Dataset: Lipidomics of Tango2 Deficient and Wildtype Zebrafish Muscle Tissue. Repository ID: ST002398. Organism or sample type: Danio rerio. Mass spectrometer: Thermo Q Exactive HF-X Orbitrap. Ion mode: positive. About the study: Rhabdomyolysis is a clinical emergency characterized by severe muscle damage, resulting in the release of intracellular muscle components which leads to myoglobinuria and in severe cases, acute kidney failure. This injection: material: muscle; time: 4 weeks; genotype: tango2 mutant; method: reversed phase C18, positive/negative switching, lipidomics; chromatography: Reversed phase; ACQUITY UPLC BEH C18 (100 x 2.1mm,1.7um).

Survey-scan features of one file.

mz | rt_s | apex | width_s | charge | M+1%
353.196 | 196 | 1.3e6 | 22 | - | -
1801.482 | 196 | 7.6e5 | 91 | - | -
1946.524 | 196 | 7.2e5 | 54 | - | -
477.135 | 196 | 4.6e5 | 17 | - | -
201.196 | 198 | 9.0e5 | 49 | - | -
451.363 | 198 | 8.2e5 | 8 | - | -
297.298 | 198 | 7.6e5 | 18 | - | -
203.098 | 198 | 6.2e5 | 14 | - | -
360.311 | 198 | 6.2e5 | 24 | - | -
507.292 | 198 | 6.2e5 | 6 | - | -
254.248 | 198 | 5.1e5 | 11 | - | -
319.299 | 199 | 4.8e6 | 25 | 1 | 23
996.641 | 199 | 2.5e6 | 19 | - | -
360.345 | 199 | 2.4e6 | 16 | 1 | 29
408.288 | 199 | 1.5e6 | 10 | - | -
342.334 | 199 | 1.4e6 | 12 | - | -
974.630 | 199 | 1.2e6 | 14 | - | -
301.289 | 199 | 1.2e6 | 25 | - | -
376.340 | 199 | 9.2e5 | 23 | - | -
399.358 | 199 | 8.6e5 | 198 | - | -
203.118 | 199 | 6.4e5 | 10 | - | -
284.295 | 199 | 5.8e5 | 54 | - | -
470.121 | 199 | 5.2e5 | 14 | - | -
972.625 | 200 | 5.3e6 | 16 | - | -
376.319 | 200 | 5.0e6 | 16 | 1 | 22
988.620 | 200 | 3.7e6 | 18 | 1 | 58
1028.613 | 200 | 2.6e6 | 15 | 1 | 58
1013.638 | 200 | 1.7e6 | 19 | - | -
468.390 | 200 | 1.6e6 | 22 | - | -
262.178 | 200 | 1.4e6 | 7 | - | -
287.137 | 200 | 1.1e6 | 187 | - | -
864.493 | 200 | 9.5e5 | 14 | - | -
234.204 | 200 | 9.3e5 | 15 | - | -
334.310 | 200 | 8.2e5 | 16 | - | -
246.204 | 200 | 7.6e5 | 18 | - | -
268.978 | 200 | 5.1e5 | 22 | - | -
317.284 | 202 | 1.6e6 | 25 | - | -
393.317 | 202 | 1.3e6 | 23 | - | -
357.328 | 202 | 1.1e6 | 11 | - | -
268.300 | 202 | 8.4e5 | 11 | - | -
